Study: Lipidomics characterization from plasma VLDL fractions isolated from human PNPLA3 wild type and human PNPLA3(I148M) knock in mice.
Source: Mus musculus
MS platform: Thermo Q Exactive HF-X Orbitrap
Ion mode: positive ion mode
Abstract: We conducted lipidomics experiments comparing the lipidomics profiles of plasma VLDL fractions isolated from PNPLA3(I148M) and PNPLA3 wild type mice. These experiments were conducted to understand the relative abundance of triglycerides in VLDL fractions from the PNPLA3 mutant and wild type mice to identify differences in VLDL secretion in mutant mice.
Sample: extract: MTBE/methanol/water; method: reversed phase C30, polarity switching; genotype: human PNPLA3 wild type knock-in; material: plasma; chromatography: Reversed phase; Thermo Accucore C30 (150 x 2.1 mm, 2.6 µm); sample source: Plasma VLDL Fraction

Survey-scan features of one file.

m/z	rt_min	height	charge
259.1401	12.46	1.9e5	-
786.5045	12.48	6.2e5	1
392.3135	12.48	3.8e5	-
206.1032	12.48	3.4e5	-
875.7569	12.48	2.9e5	-
406.3291	12.48	2.8e5	-
623.5031	12.48	2.4e5	-
688.5213	12.48	2.2e5	-
213.1597	12.48	2.0e5	-
255.1814	12.48	1.7e5	-
791.6908	12.49	2.8e5	-
430.3799	12.50	4.5e5	-
920.6087	12.54	3.5e5	-
802.0444	12.55	8.8e5	2
866.5216	12.55	6.4e5	-
782.1732	12.57	7.8e5	1
1195.3334	12.57	6.6e5	2
782.4121	12.57	5.8e5	-
782.9865	12.57	5.4e5	1
795.5657	12.57	3.2e5	-
872.5391	12.58	7.4e5	-
1185.8450	12.58	7.4e5	-
1184.3415	12.58	7.2e5	2
527.4348	12.58	3.9e5	-
783.4642	12.59	6.3e5	-
806.0572	12.59	4.7e5	-
835.5373	12.59	3.7e5	-
1192.3246	12.59	3.6e5	-
615.4868	12.59	2.6e5	-
301.4894	12.59	2.6e5	-
700.5720	12.61	6.5e5	-
703.6571	12.61	4.0e5	-
468.7917	12.61	3.5e5	-
873.5426	12.63	3.6e5	-
600.4683	12.64	4.0e5	-
1197.3441	12.64	3.1e5	-
815.0512	12.64	3.0e5	-
239.1274	12.64	2.9e5	-
257.1242	12.64	2.8e5	-
303.1795	12.64	2.2e5	-
411.3506	12.64	2.1e5	-
202.1477	12.65	7.5e5	-
807.0684	12.65	6.6e5	-
746.6608	12.65	3.7e5	-
783.3902	12.65	3.7e5	-
215.1502	12.65	2.7e5	-
269.0644	12.65	1.9e5	-
299.1824	12.65	1.9e5	-
202.3926	12.67	5.7e5	-
817.5586	12.67	4.7e5	2
202.3982	12.67	4.3e5	-
284.2945	12.67	3.7e5	-
226.1801	12.67	3.7e5	-
208.1192	12.67	3.3e5	-
251.1860	12.67	3.0e5	-
679.5759	12.67	2.6e5	-
226.1743	12.67	2.4e5	-
323.2983	12.67	2.3e5	-
852.6247	12.67	2.0e5	-
209.1535	12.67	1.7e5	-
271.1513	12.68	8.9e5	-
225.0957	12.68	8.6e5	-
704.6329	12.68	5.5e5	-
213.1345	12.68	3.5e5	-
303.1175	12.68	3.1e5	-
246.1276	12.68	2.7e5	-
474.3905	12.68	2.5e5	-
293.2332	12.68	2.1e5	-
688.6375	12.70	3.9e5	-
223.1552	12.70	3.8e5	-
337.1042	12.70	3.7e5	-
217.1046	12.70	3.6e5	-
684.6114	12.70	3.5e5	-
745.6941	12.70	3.3e5	-
730.6655	12.70	2.7e5	-
761.6884	12.70	2.7e5	-
466.4044	12.70	2.4e5	-
362.1510	12.70	2.3e5	-
204.0979	12.70	2.3e5	-
206.1032	12.70	2.0e5	-
408.3680	12.72	3.3e5	-
336.3105	12.72	2.7e5	-
281.1355	12.72	2.3e5	-
789.5428	12.73	4.3e5	-
683.6559	12.73	4.3e5	-
651.5662	12.73	4.0e5	-
1161.3456	12.74	5.9e5	-
795.0694	12.74	5.7e5	2
917.5431	12.74	3.7e5	-
758.3984	12.76	7.1e5	-
797.5273	12.78	6.6e5	-
436.3573	12.79	3.5e5	-
811.5356	12.80	3.7e5	-
208.0393	12.80	2.9e5	-
758.1736	12.82	8.9e5	1
842.5235	12.82	7.3e5	-
1156.3221	12.82	5.7e5	2
759.9475	12.82	5.3e5	-
757.8046	12.82	4.2e5	-
848.5388	12.83	8.3e5	-
224.8734	12.83	7.7e5	-
758.9315	12.83	6.2e5	-
1172.8402	12.83	4.7e5	-
928.5927	12.85	4.5e5	-
791.0528	12.88	3.7e5	-
794.0616	12.89	4.7e5	-
916.5292	12.89	4.1e5	-
703.6583	12.89	3.3e5	-
896.6099	12.91	4.4e5	-
651.5664	12.91	2.9e5	-
783.0693	12.92	7.4e5	-
793.5590	12.94	4.3e5	-
699.6399	12.94	2.8e5	-
277.1281	12.94	2.6e5	-
255.0853	12.94	2.3e5	-
875.7563	12.95	2.6e5	-
293.2333	12.97	2.7e5	-
205.1448	12.97	2.0e5	-
336.3259	12.97	1.7e5	-
745.6946	12.98	3.4e5	-
295.1878	12.98	2.4e5	-
406.3293	12.98	2.4e5	-
455.3775	12.98	2.1e5	-
229.1547	12.98	2.0e5	-
788.5202	12.98	2.0e5	-
211.0927	12.98	1.9e5	-
209.1536	12.98	1.9e5	-
339.1772	12.98	1.9e5	-
703.5406	12.98	1.7e5	-
409.2551	12.98	1.6e5	-
759.5087	12.99	3.1e5	-
477.4782	12.99	2.9e5	-
778.5534	12.99	2.8e5	-
859.7609	12.99	2.7e5	-
775.6956	12.99	2.6e5	-
758.7205	12.99	2.2e5	-
310.2352	12.99	2.2e5	-
272.1548	12.99	2.1e5	-
733.5074	13.01	7.0e5	1
801.4958	13.01	6.5e5	1
816.5908	13.01	3.9e5	1
722.5287	13.01	3.7e5	-
765.5365	13.01	3.0e5	-
223.0699	13.01	2.4e5	-
726.6120	13.01	2.3e5	-
814.7160	13.01	2.1e5	-
263.1250	13.01	2.1e5	-
241.1293	13.01	1.9e5	-
374.3030	13.01	1.7e5	-
297.1672	13.01	1.5e5	-
343.1542	13.01	1.5e5	-
716.5539	13.01	1.5e5	-
721.5876	13.03	5.1e5	-
736.5078	13.03	4.0e5	1
744.6758	13.03	2.9e5	-
253.1274	13.03	2.8e5	-
505.5091	13.03	2.5e5	-
339.1390	13.03	2.4e5	-
253.2022	13.03	2.0e5	-
659.5136	13.03	1.7e5	-
311.1825	13.03	1.6e5	-
274.2013	13.03	1.6e5	-
420.3320	13.03	1.6e5	-
289.1621	13.03	1.5e5	-
261.1097	13.04	9.1e5	-
776.5484	13.04	4.9e5	-
273.1670	13.04	4.3e5	-
701.4107	13.04	4.0e5	-
792.5455	13.04	3.5e5	-
725.6884	13.04	3.0e5	-
299.1099	13.04	2.9e5	-
233.0786	13.04	2.6e5	-
819.5566	13.04	2.6e5	-
721.6215	13.04	2.3e5	-
276.1190	13.04	2.2e5	-
212.1493	13.04	2.1e5	-
304.2494	13.04	2.0e5	-
243.1565	13.04	1.8e5	-
221.1760	13.04	1.8e5	-
269.1721	13.04	1.8e5	-
331.1124	13.04	1.7e5	-
223.1182	13.04	1.7e5	-
710.6171	13.04	1.7e5	-
719.6501	13.04	1.7e5	-
430.3642	13.04	1.6e5	-
254.1610	13.04	1.5e5	-
265.1660	13.04	1.5e5	-
211.1171	13.06	6.2e5	-
721.5082	13.06	5.3e5	-
303.1176	13.06	4.6e5	-
250.1777	13.06	4.5e5	-
376.3186	13.06	2.2e5	-
283.1755	13.06	2.1e5	-
240.1452	13.06	1.7e5	-
339.2140	13.06	1.6e5	-
204.0980	13.07	4.4e5	-
760.6714	13.07	3.7e5	-
408.3684	13.07	3.7e5	-
285.1309	13.07	3.6e5	-
846.6010	13.07	3.6e5	-
